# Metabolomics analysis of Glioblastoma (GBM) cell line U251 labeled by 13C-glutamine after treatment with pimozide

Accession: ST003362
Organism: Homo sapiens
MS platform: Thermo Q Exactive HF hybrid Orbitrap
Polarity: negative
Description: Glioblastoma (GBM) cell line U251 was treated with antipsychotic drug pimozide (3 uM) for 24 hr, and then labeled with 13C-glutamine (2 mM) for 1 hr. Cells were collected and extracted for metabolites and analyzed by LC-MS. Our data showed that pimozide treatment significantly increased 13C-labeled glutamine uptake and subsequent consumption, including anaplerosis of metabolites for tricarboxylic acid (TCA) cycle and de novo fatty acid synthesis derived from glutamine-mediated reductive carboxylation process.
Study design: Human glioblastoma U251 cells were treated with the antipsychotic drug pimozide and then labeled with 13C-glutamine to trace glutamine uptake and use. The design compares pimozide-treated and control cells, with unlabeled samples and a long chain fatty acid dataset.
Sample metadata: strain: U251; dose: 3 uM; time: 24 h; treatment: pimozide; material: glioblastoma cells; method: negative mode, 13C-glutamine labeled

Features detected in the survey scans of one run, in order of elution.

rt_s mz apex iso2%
399 228.010 2.5e5 -
399 88.040 2.3e5 -
399 112.999 2.0e5 -
399 160.062 1.9e5 -
399 225.989 1.9e5 -
399 130.992 1.7e5 -
399 147.030 1.4e6 -
399 135.895 1.3e6 -
399 302.966 9.4e5 37
399 191.105 6.5e5 -
399 278.054 6.1e5 -
399 290.904 5.5e5 -
399 137.892 5.1e5 -
399 231.999 4.6e5 -
399 335.796 4.0e5 -
399 333.799 3.9e5 -
399 158.082 3.7e5 -
399 162.041 3.6e5 -
399 297.822 3.1e5 -
399 96.969 2.7e5 -
399 132.030 1.9e5 -
399 147.068 1.8e5 -
399 338.943 1.8e5 -
399 259.129 1.7e5 -
399 177.050 6.5e5 -
399 132.900 6.2e5 -
399 114.020 3.5e5 -
399 156.866 3.4e5 -
399 156.030 3.1e5 -
399 169.834 2.6e5 -
400 178.054 1.3e6 -
400 177.041 6.8e5 -
400 157.863 6.3e5 -
400 129.019 3.7e5 -
400 151.874 3.3e5 -
400 152.046 3.2e5 -
400 191.020 2.6e5 -
400 111.020 2.3e5 -
400 177.837 2.2e5 -
400 178.834 2.0e5 -
400 203.799 1.2e6 -
400 112.040 1.1e6 -
400 190.018 9.9e5 -
400 180.067 9.3e5 -
400 88.004 7.0e5 -
400 207.836 5.9e5 -
400 175.839 5.9e5 -
400 202.802 3.7e5 -
400 184.985 3.7e5 -
400 212.951 3.3e5 -
400 145.051 3.1e5 -
400 167.018 2.8e5 -
400 621.178 2.0e5 -
400 142.051 6.1e5 -
400 205.839 5.9e5 -
400 116.035 4.2e5 -
400 611.145 3.3e5 -
400 170.848 2.6e5 -
400 75.009 8.9e5 -
400 616.161 4.1e5 -
400 179.841 7.3e5 -
400 87.009 5.5e5 -
400 129.056 2.0e5 -
400 181.837 6.2e5 -
401 183.834 2.0e5 -
401 91.004 7.6e5 -
401 118.969 2.3e5 -
401 220.983 1.8e5 -
401 120.012 1.6e6 -
401 116.928 1.1e6 -
401 116.972 6.5e5 -
401 177.971 4.8e5 -
401 130.087 2.3e5 -
401 188.000 4.3e5 -
401 69.009 2.8e5 -
401 115.040 1.9e5 -
401 179.968 1.7e5 -
401 100.933 4.6e5 -
402 244.877 2.4e5 -
402 215.876 1.7e5 -
402 219.845 1.3e6 -
402 261.812 1.3e6 -
402 221.842 8.0e5 -
402 260.815 6.3e5 -
402 232.853 5.5e5 -
402 213.879 4.0e5 -
402 144.923 2.8e5 -
402 115.921 2.0e5 -
402 196.877 2.0e5 -
402 315.833 5.4e5 -
402 234.850 4.3e5 -
402 64.205 2.2e5 -
403 317.830 4.8e5 -
403 293.113 2.9e5 -
403 288.083 2.9e5 -
403 235.953 1.9e5 -
403 259.004 6.1e5 -
403 209.934 5.9e5 -
403 242.078 5.5e5 -
403 169.834 2.5e5 -
403 231.931 1.8e5 -
403 211.930 2.7e5 -
403 96.969 2.4e5 -
403 121.029 1.7e5 -
403 136.863 6.6e5 -
403 132.954 5.4e5 -
403 170.833 1.8e5 -
404 165.019 3.4e5 -
404 288.908 8.1e5 -
404 287.911 2.8e5 -
404 308.995 3.3e5 -
404 212.927 2.7e5 -
404 232.924 3.9e5 -
404 144.992 1.8e5 -
404 364.889 2.6e5 50
404 268.901 1.8e5 -
404 386.972 1.7e5 -
405 68.996 2.3e5 -
405 217.119 1.7e5 -
405 162.041 4.3e5 -
405 187.109 2.4e5 -
406 315.093 4.7e5 -
406 245.043 1.0e6 33
406 192.988 3.9e5 -
406 293.048 2.1e5 -
406 86.008 1.8e5 -
406 203.017 2.1e5 -
406 383.113 2.1e5 -
407 201.001 1.8e5 -
407 89.024 1.6e6 -
407 225.061 1.4e6 -
407 161.045 2.7e5 -
407 113.024 2.2e5 -
407 190.973 2.0e5 -
407 134.018 5.3e5 -
407 193.017 4.0e5 -
407 119.035 2.7e5 -
407 71.014 2.0e5 -
407 205.015 1.7e5 -
408 239.077 1.9e5 -
408 135.021 8.6e5 -
408 226.083 2.1e5 -
408 118.014 1.9e5 -
408 275.053 1.3e6 31
408 119.017 5.0e5 -
408 347.074 4.3e5 37
408 149.007 1.0e6 -
408 115.004 5.5e5 -
408 231.062 4.2e5 -
408 272.090 2.9e5 -
408 187.043 2.6e5 -
408 72.993 2.6e5 -
409 174.954 2.2e5 -
409 94.980 2.1e5 -
409 98.972 1.9e5 -
409 142.982 2.8e5 -
409 369.098 1.8e5 -
409 217.119 2.5e5 -
410 155.002 6.5e5 -
410 173.093 1.9e5 -
410 172.958 1.1e6 -
410 103.015 2.7e5 -
410 218.963 3.3e5 -
410 130.051 2.1e5 -
410 154.947 1.8e5 -
410 118.931 7.5e5 -
410 120.928 2.9e5 -
410 134.047 2.8e5 -
410 214.999 2.0e5 -
410 222.983 1.7e5 -
411 238.931 6.5e5 -
411 252.947 3.8e5 -
411 336.908 3.6e5 -
411 170.944 3.5e5 -
411 404.895 2.4e5 -
411 188.021 2.4e5 -
411 130.062 1.6e6 -
411 263.096 1.5e6 -
411 88.040 1.2e6 -
411 322.893 3.8e5 -
411 212.065 3.5e5 -
411 324.889 1.7e5 -
411 214.023 6.3e5 -
411 349.998 4.1e5 -
411 254.905 3.8e5 -
411 307.123 3.8e5 -
411 323.118 3.2e5 -
411 417.985 2.4e5 -
411 338.867 2.3e5 -
411 282.010 2.3e5 -
411 352.882 2.1e5 -
411 268.920 2.1e5 -
411 390.880 2.1e5 -
411 432.000 2.0e5 -
411 364.013 2.0e5 -
411 365.972 1.9e5 -
411 270.879 1.7e5 -
411 420.869 1.7e5 -
411 406.854 1.7e5 -
411 446.872 1.1e6 -
411 364.869 9.4e5 -
411 378.885 9.1e5 -
411 432.856 7.5e5 -
411 460.888 6.0e5 -
411 296.881 4.8e5 -
411 212.921 4.1e5 -
411 310.897 3.3e5 -
411 530.832 3.1e5 -
411 598.817 2.8e5 -
411 154.062 2.5e5 -
411 366.868 2.4e5 -
411 448.870 2.4e5 -
411 462.846 2.4e5 -
411 516.819 2.2e5 -
411 434.854 2.2e5 -
411 732.836 2.2e5 -
411 544.848 2.1e5 -
411 448.830 1.7e5 -
411 226.936 1.7e5 -
411 210.962 1.6e6 -
411 444.914 1.6e6 -
411 376.926 1.5e6 18
411 514.859 1.0e6 -
411 528.875 7.3e5 -
411 582.845 7.0e5 -
411 596.860 6.0e5 -
411 500.843 5.8e5 -
411 308.939 5.4e5 -
411 458.929 5.4e5 -
411 156.991 4.1e5 -
411 392.900 3.8e5 -
411 650.829 3.7e5 -
411 568.830 3.5e5 -
411 542.890 3.1e5 -
411 390.942 3.1e5 -
411 224.978 2.9e5 -
411 610.877 2.9e5 -
411 516.857 2.7e5 -
411 678.865 2.7e5 -
411 612.833 2.7e5 -
411 380.883 1.9e5 -
411 584.847 1.9e5 -
411 484.870 1.1e6 -
411 526.917 7.9e5 -
411 664.847 3.6e5 -
411 446.912 2.7e5 -
411 620.843 2.5e5 -
411 540.931 1.9e5 -
411 676.908 1.7e5 -
411 718.820 1.7e5 -
412 566.872 1.2e6 -
412 580.888 1.2e6 15
412 374.968 8.9e5 -
412 648.874 8.1e5 -
412 594.903 6.6e5 -
412 634.860 6.5e5 -
412 552.856 5.8e5 -
412 662.891 4.7e5 -
412 716.862 3.8e5 -
412 730.878 3.3e5 -
412 456.971 2.5e5 -
412 608.920 2.4e5 -
412 702.849 2.3e5 -
412 568.873 2.2e5 -
412 633.906 1.7e5 -
412 578.930 1.4e6 7
412 442.955 1.3e6 11
412 592.945 5.6e5 -
412 524.958 4.1e5 -
412 604.870 3.3e5 -
412 306.981 2.7e5 -
412 240.928 2.2e5 -
412 618.887 9.8e5 -
412 646.918 9.4e5 -
412 714.905 4.6e5 -
412 728.921 2.5e5 -
412 334.949 1.8e5 -
412 632.902 1.3e6 -
412 536.883 9.4e5 -
412 700.890 4.7e5 -
412 660.933 4.5e5 -
412 686.875 3.7e5 -
412 320.934 4.2e5 -
412 388.922 3.1e5 -
412 768.878 3.0e5 -
412 782.893 2.1e5 -
412 306.918 4.9e5 -
413 266.036 7.3e5 -
413 334.024 5.7e5 -
413 280.052 2.7e5 -
413 416.027 2.5e5 -
413 402.011 3.1e5 -
413 348.039 3.0e5 -
413 484.013 2.1e5 -
413 456.909 1.8e5 -
414 463.943 2.7e5 -
414 374.906 2.0e5 -
414 613.935 1.8e5 -
414 152.992 2.9e5 -
414 327.969 1.2e6 -
414 273.997 5.7e5 -
414 232.026 3.6e5 -
414 477.959 3.6e5 -
414 423.987 2.2e5 -
414 559.963 2.2e5 -
414 193.990 2.2e5 -
415 341.985 7.0e5 -
415 126.003 5.0e5 -
415 259.982 1.1e6 -
415 409.972 6.3e5 -
415 206.010 5.7e5 -
415 395.956 5.6e5 -
415 164.039 2.7e5 -
415 491.975 2.6e5 -
415 656.885 1.9e5 -
415 521.911 1.8e5 -
415 176.010 2.0e5 -
415 525.974 2.9e5 -
415 545.945 2.4e5 -
415 156.028 5.6e5 -
415 125.011 2.4e5 -
415 265.047 2.6e5 -
415 327.078 2.3e5 -
416 282.057 2.2e5 -
416 259.091 7.2e5 -
416 593.960 1.7e5 -
416 404.015 1.6e6 -
416 350.044 4.0e5 -
416 607.977 3.9e5 -
416 689.980 2.2e5 -
416 473.005 1.7e5 -
416 390.000 1.6e6 -
416 486.018 5.4e5 -
416 74.025 4.1e5 -
416 418.031 6.0e5 -
416 395.065 2.1e5 -
416 472.003 9.4e5 -
416 621.994 3.3e5 -
416 500.033 2.1e5 -
416 636.009 1.9e5 -
417 457.987 6.4e5 -
417 539.989 6.2e5 -
417 113.981 8.0e5 -
417 554.006 5.3e5 -
417 337.986 1.9e5 -
417 568.021 1.8e5 -
417 675.966 2.1e5 -
417 302.100 8.6e5 -
417 318.952 4.8e5 -
417 660.932 2.7e5 -
417 536.927 1.9e5 -
417 370.088 5.1e5 -
417 452.090 2.2e5 -
418 438.075 3.6e5 -
418 84.991 3.0e5 -
418 820.891 2.2e5 -
419 725.917 2.4e5 -
419 119.017 2.6e5 -
419 115.003 2.5e5 -
419 109.986 3.9e5 -
419 182.991 3.1e5 -
419 691.923 2.2e5 -
419 127.051 2.0e5 -
419 213.076 1.7e5 -
419 656.884 2.0e5 -
420 108.012 3.7e5 -
420 195.038 2.0e5 -
420 234.039 2.0e5 -
421 213.049 1.1e6 -
421 640.006 7.4e5 -
421 227.064 2.2e5 -
421 541.122 2.2e5 -
421 132.068 1.6e6 -
421 145.062 1.2e6 -
421 149.075 1.0e6 -
421 382.071 1.0e6 -
421 323.146 7.3e5 -
421 176.000 6.3e5 -
421 722.008 5.7e5 -
421 391.133 5.3e5 -
421 281.036 4.3e5 -
421 151.075 3.1e5 -
421 195.051 2.7e5 -
421 349.023 2.7e5 -
421 152.083 2.6e5 -
421 452.016 2.2e5 -
421 490.014 1.5e6 -
421 450.059 1.4e6 -
421 572.018 1.4e6 -
421 217.062 9.6e5 -
421 314.084 5.5e5 -
421 600.049 5.1e5 -
421 668.036 5.1e5 -
421 459.121 3.6e5 -
421 654.021 8.4e5 -
421 133.052 7.9e5 -
421 532.061 4.1e5 -
421 370.014 3.1e5 -
421 527.106 2.9e5 -
421 438.001 2.4e5 -
